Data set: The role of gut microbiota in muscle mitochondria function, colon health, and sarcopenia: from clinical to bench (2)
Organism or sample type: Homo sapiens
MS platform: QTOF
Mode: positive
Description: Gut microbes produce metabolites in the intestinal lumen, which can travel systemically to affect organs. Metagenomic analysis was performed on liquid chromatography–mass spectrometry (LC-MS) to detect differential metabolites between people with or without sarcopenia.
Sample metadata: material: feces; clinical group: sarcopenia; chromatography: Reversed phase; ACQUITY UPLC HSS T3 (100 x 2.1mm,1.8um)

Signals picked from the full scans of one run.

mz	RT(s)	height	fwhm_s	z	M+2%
95.049	68	4.7e2	2	-	-
271.131	68	4.6e2	4	-	-
288.146	68	4.5e2	3	-	-
360.166	68	4.4e2	2	-	-
297.144	68	4.3e2	20	-	-
314.174	68	4.0e2	4	-	-
207.112	68	3.8e2	5	-	-
245.114	68	3.6e2	2	-	-
302.133	68	3.5e2	3	-	-
281.150	68	3.4e2	4	-	-
112.086	68	2.9e2	3	-	-
258.181	68	1.4e3	3	-	-
247.129	68	1.3e3	5	-	-
250.110	68	1.2e3	4	-	-
126.066	68	9.9e2	4	-	-
212.053	68	9.4e2	3	-	-
236.112	68	8.9e2	2	-	-
258.104	68	8.2e2	2	-	-
190.071	68	7.5e2	3	-	-
315.156	68	7.2e2	5	-	-
245.150	68	7.1e2	7	-	-
303.156	68	7.0e2	5	-	-
342.156	68	6.3e2	9	-	-
253.119	68	6.1e2	7	-	-
163.061	68	5.8e2	4	-	-
283.128	68	5.4e2	8	-	-
232.100	68	5.3e2	3	-	-
327.155	68	5.0e2	3	-	-
274.068	68	4.9e2	2	-	-
302.159	68	4.5e2	3	-	-
288.200	68	4.5e2	3	-	-
175.144	68	4.2e2	2	-	-
263.111	68	4.0e2	2	-	-
208.096	68	2.8e2	4	-	-
130.050	69	1.3e3	4	-	-
140.107	69	7.3e2	5	-	-
292.149	69	5.9e2	3	-	-
138.054	69	5.1e2	3	-	-
276.110	69	3.9e2	2	-	-
108.044	69	3.0e2	3	-	-
293.150	69	2.4e2	2	-	-
246.134	69	1.2e3	5	-	-
84.045	69	1.2e3	5	-	-
170.091	69	1.1e3	5	-	-
215.102	69	6.2e2	5	-	-
217.155	69	6.1e2	4	-	-
98.060	69	4.1e2	2	-	-
261.094	69	4.1e2	2	-	-
348.174	69	3.6e2	2	-	-
343.157	69	3.2e2	2	-	-
274.163	69	3.1e2	5	-	-
337.147	70	1.1e3	4	-	-
172.107	70	9.6e2	3	-	-
300.146	70	9.3e2	4	-	-
240.087	70	8.5e2	8	-	-
226.153	70	6.9e2	4	-	-
311.160	70	5.2e2	7	-	-
278.124	70	4.5e2	5	-	-
237.086	70	4.3e2	2	-	-
211.144	70	3.8e2	13	-	-
261.144	70	1.1e3	6	-	-
77.039	70	6.4e2	4	-	-
203.175	70	5.6e2	6	-	-
269.114	70	3.7e2	5	-	-
144.102	71	1.3e3	7	-	-
257.150	71	5.4e2	19	-	-
184.096	71	5.1e2	8	-	-
268.026	71	4.2e2	2	-	-
98.097	71	4.1e2	3	-	-
248.063	71	5.8e2	3	-	-
323.048	71	4.3e2	3	-	-
140.071	71	4.1e2	7	-	-
305.056	72	1.0e3	4	-	-
308.083	72	7.6e2	5	-	-
241.119	72	6.6e2	13	-	-
246.042	72	6.2e2	4	-	-
188.092	72	6.2e2	4	-	-
151.123	72	4.7e2	5	-	-
231.138	72	4.6e2	6	-	-
103.123	72	4.0e2	3	-	-
184.104	72	3.6e2	3	-	-
301.144	72	1.1e3	4	-	-
287.160	72	8.6e2	6	-	-
233.045	72	6.7e2	2	-	-
176.066	72	5.9e2	3	-	-
268.093	72	5.1e2	3	-	-
252.051	72	3.2e2	3	-	-
259.129	73	5.4e2	7	-	-
238.095	73	4.6e2	4	-	-
199.163	73	4.2e2	5	-	-
389.191	73	3.9e2	4	-	-
239.103	73	3.4e2	7	-	-
281.113	73	2.4e2	3	-	-
232.129	73	1.1e3	3	-	-
292.101	73	7.7e2	4	-	-
283.165	73	6.3e2	11	-	-
328.197	73	5.5e2	4	-	-
254.091	74	4.5e2	5	-	-
256.124	74	3.3e2	2	-	-
235.991	74	1.2e3	3	-	-
87.044	74	7.4e2	8	-	-
283.057	74	6.7e2	2	-	-
113.994	74	5.7e2	3	-	-
202.032	74	5.4e2	3	-	-
346.196	74	5.3e2	3	-	-
221.027	74	5.2e2	3	-	-
167.023	74	4.2e2	3	-	-
276.083	74	2.9e2	3	-	-
239.021	75	1.4e3	5	-	-
166.072	75	9.7e2	4	-	-
133.032	75	8.5e2	4	-	-
71.061	75	6.9e2	4	-	-
94.065	75	6.2e2	4	-	-
279.032	75	5.1e2	3	-	-
163.123	75	4.5e2	4	-	-
110.976	75	4.3e2	5	-	-
219.049	75	4.2e2	2	-	-
231.966	75	3.9e2	3	-	-
203.091	75	3.5e2	2	-	-
189.160	75	1.3e3	5	-	-
156.980	75	1.2e3	5	-	-
234.995	75	5.6e2	4	-	-
183.112	75	3.6e2	6	-	-
101.060	76	1.5e3	7	-	-
242.113	76	1.2e3	7	-	-
217.155	76	1.2e3	4	-	-
382.149	76	4.8e2	6	-	-
318.165	76	3.4e2	4	-	-
391.186	76	1.3e3	3	-	-
251.074	76	9.2e2	2	-	-
247.049	76	5.6e2	2	-	-
171.149	76	4.4e2	9	-	-
55.055	76	3.4e2	8	-	-
108.045	77	7.3e2	7	-	-
307.044	77	6.1e2	3	-	-
73.066	77	5.1e2	2	-	-
269.087	77	5.1e2	2	-	-
155.003	77	4.0e2	2	-	-
184.108	77	3.8e2	5	-	-
83.050	77	3.4e2	16	-	-
246.019	77	3.4e2	2	-	-
168.102	77	3.2e2	2	-	-
257.977	77	3.1e2	6	-	-
267.058	77	9.7e2	3	-	-
173.066	77	8.2e2	3	-	-
291.070	77	7.7e2	3	-	-
204.008	77	6.0e2	3	-	-
192.018	77	5.8e2	3	-	-
167.056	77	5.8e2	3	-	-
282.135	77	4.7e2	12	-	-
335.131	77	4.6e2	4	-	-
82.015	77	4.0e2	5	-	-
203.022	77	3.9e2	2	-	-
162.054	77	3.2e2	2	-	-
313.176	78	1.1e3	7	-	-
253.154	78	5.5e2	11	-	-
230.139	78	5.1e2	7	-	-
113.035	78	4.9e2	2	-	-
114.102	78	4.1e2	3	-	-
302.208	78	3.8e2	3	-	-
138.092	78	3.1e2	3	-	-
281.151	78	2.8e2	3	-	-
255.170	78	7.3e2	5	-	-
231.135	78	6.4e2	8	-	-
223.144	78	5.9e2	7	-	-
254.109	78	5.2e2	4	-	-
74.061	78	3.6e2	3	-	-
151.061	78	3.2e2	4	-	-
264.109	79	1.5e3	8	-	-
284.099	79	1.2e3	4	-	-
111.055	79	9.7e2	4	-	-
252.123	79	8.1e2	17	-	-
128.107	79	5.1e2	17	-	-
109.076	79	4.9e2	7	-	-
204.123	79	1.5e3	5	-	-
125.071	79	1.1e3	6	-	-
299.168	79	4.9e2	8	-	-
178.986	79	4.2e2	18	-	-
129.066	79	3.8e2	3	-	-
194.081	79	3.7e2	4	-	-
85.029	79	3.1e2	6	-	-
212.100	80	1.5e3	3	-	-
167.082	80	9.2e2	6	-	-
156.113	80	7.2e2	5	-	-
112.064	80	6.7e2	5	-	-
171.981	80	3.5e2	3	-	-
288.125	80	3.0e2	4	-	-
286.145	80	3.0e2	4	-	-
250.165	80	3.0e2	2	-	-
132.958	80	2.9e2	3	-	-
254.146	80	2.8e2	4	-	-
127.087	80	1.4e3	7	-	-
270.133	80	1.1e3	9	-	-
244.202	80	7.9e2	7	-	-
182.117	80	5.0e2	7	-	-
228.123	80	4.8e2	5	-	-
286.142	80	4.2e2	10	-	-
276.142	80	3.0e2	4	-	-
142.953	80	2.8e2	2	-	-
273.151	80	2.8e2	3	-	-
221.128	81	7.2e2	8	-	-
208.097	81	3.2e2	6	-	-
116.070	81	2.8e2	4	-	-
244.099	81	3.6e2	5	-	-
194.085	81	3.0e2	3	-	-
182.079	82	1.2e3	4	-	-
98.060	82	4.7e2	6	-	-
88.075	82	3.3e2	2	-	-
245.100	82	2.9e2	4	-	-
150.092	82	2.6e2	4	-	-
227.147	82	1.3e3	6	-	-
230.103	82	8.3e2	3	-	-
223.080	82	7.6e2	4	-	-
186.034	82	3.2e2	3	-	-
234.099	83	5.5e2	4	-	-
252.085	83	5.0e2	5	-	-
126.066	83	6.2e2	5	-	-
253.119	83	5.7e2	7	-	-
272.123	83	5.5e2	11	-	-
241.122	83	4.0e2	4	-	-
94.065	83	3.4e2	2	-	-
300.151	83	3.2e2	6	-	-
274.161	83	2.7e2	3	-	-
295.128	83	2.7e2	2	-	-
102.055	83	2.5e2	4	-	-
228.170	84	2.6e2	2	-	-
251.101	84	4.4e2	6	-	-
211.108	84	3.3e2	4	-	-
123.055	85	1.5e3	4	-	-
210.076	85	1.3e3	5	-	-
263.105	85	7.1e2	9	-	-
144.066	85	6.1e2	7	-	-
166.135	85	3.2e2	10	-	-
230.113	85	8.0e2	4	-	-
150.055	85	6.3e2	7	-	-
288.102	85	3.4e2	6	-	-
283.166	85	2.9e2	3	-	-
267.097	86	7.1e2	6	-	-
176.092	86	3.6e2	4	-	-
96.961	86	3.6e2	22	-	-
266.139	86	3.4e2	6	-	-
200.091	86	2.9e2	4	-	-
329.171	86	9.9e2	8	-	-
275.075	86	9.6e2	5	-	-
291.049	86	6.6e2	5	-	-
352.139	86	5.4e2	6	-	-
159.076	86	4.4e2	5	-	-
145.134	86	4.2e2	24	-	-
198.075	86	3.5e2	4	-	-
126.091	87	7.3e2	5	-	-
193.134	87	4.2e2	8	-	-
226.069	87	3.9e2	5	-	-
297.179	87	3.1e2	5	-	-
204.086	87	2.9e2	3	-	-
110.035	87	2.7e2	5	-	-
111.044	87	1.0e3	8	-	-
183.087	87	7.0e2	5	-	-
276.135	87	5.1e2	8	-	-
215.115	87	4.2e2	2	-	-
259.201	87	3.5e2	5	-	-
241.095	87	2.9e2	4	-	-
143.118	88	4.7e2	3	-	-
184.108	88	4.1e2	5	-	-
140.082	88	2.9e2	3	-	-
256.128	88	8.3e2	15	-	-
181.098	88	5.6e2	16	-	-
150.076	88	5.4e2	4	-	-
113.107	88	2.8e2	2	-	-
238.107	88	2.7e2	4	-	-
242.113	89	1.2e3	9	-	-
190.090	89	1.0e3	4	-	-
334.159	89	4.0e2	5	-	-
94.040	89	4.0e2	41	-	-
96.081	89	2.9e2	6	-	-
306.059	89	2.6e2	4	-	-
268.104	89	8.2e2	5	-	-
202.144	89	6.0e2	7	-	-
260.123	89	3.7e2	21	-	-
74.932	89	3.1e2	9	-	-
216.159	90	1.1e3	8	-	-
258.144	90	9.0e2	11	-	-
153.979	90	4.6e2	50	-	-
128.951	90	4.1e2	48	-	-
231.144	90	4.1e2	4	-	-
290.086	90	4.0e2	4	-	-
331.950	90	3.7e2	7	-	-
359.217	90	3.3e2	3	-	-
253.154	90	2.5e2	3	-	-
184.097	90	4.8e2	5	-	-
223.107	91	8.4e2	14	-	-
230.149	91	5.4e2	7	-	-
318.164	91	3.5e2	4	-	-
398.202	91	3.2e2	12	-	-
200.022	91	2.6e2	5	-	-
283.983	92	4.0e2	3	-	-
283.136	92	2.8e2	4	-	-
246.996	92	5.7e2	4	-	-
126.998	92	2.8e2	4	-	-
70.981	93	1.1e3	62	-	-
205.969	93	7.8e2	4	-	-
157.974	93	6.8e2	46	-	-
136.922	93	4.6e2	64	-	-
287.972	93	3.9e2	4	-	-
78.023	93	3.5e2	12	-	-
204.102	93	3.4e2	3	-	-
174.149	93	3.1e2	5	-	-
127.050	93	3.0e2	4	-	-
212.102	93	1.4e3	7	-	-
269.149	93	1.2e3	8	-	-
166.050	93	5.2e2	10	-	-
306.164	93	3.1e2	5	-	-
307.064	93	3.1e2	3	-	-
153.041	94	1.2e3	7	-	-
126.022	94	4.8e2	62	-	-
191.022	94	3.6e2	21	-	-
257.115	94	3.6e2	4	-	-
245.160	94	1.4e3	5	-	-
202.118	94	3.8e2	5	-	-
184.061	95	1.0e3	10	-	-
219.134	95	8.7e2	8	-	-
158.082	95	5.4e2	9	-	-
282.135	95	4.3e2	14	-	-
285.083	95	4.2e2	8	-	-
115.952	95	3.9e2	43	-	-
207.113	95	3.2e2	7	-	-
309.144	95	2.8e2	7	-	-
290.137	95	7.7e2	8	-	-
283.165	95	7.0e2	8	-	-
189.123	95	4.3e2	6	-	-
178.125	95	3.9e2	5	-	-
189.992	95	3.6e2	21	-	-
277.085	95	3.1e2	3	-	-
287.161	95	2.3e2	3	-	-
279.143	96	8.4e2	7	-	-
193.097	96	4.8e2	6	-	-
181.071	96	2.7e2	2	-	-
271.165	96	5.5e2	11	-	-
257.150	96	5.0e2	9	-	-
200.091	96	4.8e2	15	-	-
245.133	96	4.6e2	4	-	-
261.133	96	4.5e2	7	-	-
336.113	96	3.6e2	5	-	-
382.149	97	1.5e3	4	1	-
171.966	97	7.3e2	52	-	-
216.134	97	5.8e2	7	-	-
296.158	97	5.7e2	7	-	-
150.092	97	5.6e2	7	-	-
209.092	97	4.8e2	4	-	-
91.015	97	4.6e2	64	-	-
123.092	97	4.5e2	5	-	-
243.123	97	4.0e2	5	-	-
87.044	97	3.0e2	13	-	-
270.144	97	1.3e3	7	-	-
185.081	97	4.7e2	6	-	-
328.194	97	3.8e2	5	-	-
303.154	97	3.6e2	6	-	-
301.098	97	3.0e2	3	-	-
151.123	97	3.0e2	6	-	-
209.964	97	2.8e2	3	-	-
373.196	98	1.3e3	6	-	-
320.139	98	1.2e3	6	-	-
300.105	98	8.7e2	4	-	-
85.029	98	6.5e2	9	-	-
286.138	98	5.8e2	8	-	-
315.185	98	5.1e2	7	-	-
100.944	98	4.8e2	45	-	-
69.515	98	3.6e2	16	-	-
126.998	98	3.0e2	3	-	-
268.133	98	2.7e2	3	-	-
267.134	98	1.4e3	19	-	-
131.930	98	7.5e2	23	-	-
297.151	98	4.7e2	10	-	-
126.056	98	4.0e2	2	-	-
370.151	98	3.4e2	3	-	-
205.097	98	3.2e2	6	-	-
212.093	99	9.7e2	8	-	-
359.217	99	9.1e2	5	-	-
145.008	99	9.1e2	58	-	-
174.964	99	7.6e2	58	-	-
128.070	99	4.9e2	8	-	-
195.114	99	3.6e2	12	-	-
317.171	99	3.4e2	9	-	-
298.175	99	6.8e2	6	-	-
241.119	99	6.0e2	28	-	-
143.019	99	5.9e2	56	-	-
177.948	99	5.1e2	106	-	-
369.165	99	3.9e2	3	-	-
221.091	99	3.7e2	5	-	-
200.022	99	3.7e2	9	-	-
217.191	99	3.7e2	3	-	-
389.193	99	3.6e2	3	-	-
127.956	99	3.2e2	2	-	-
168.064	99	3.1e2	3	-	-
275.159	99	3.1e2	3	-	-
222.114	99	2.9e2	5	-	-
142.976	100	1.2e3	65	-	-
260.157	100	8.6e2	6	-	-
208.119	100	8.6e2	4	-	-
116.070	100	4.0e2	16	-	-
190.988	100	3.9e2	16	-	-
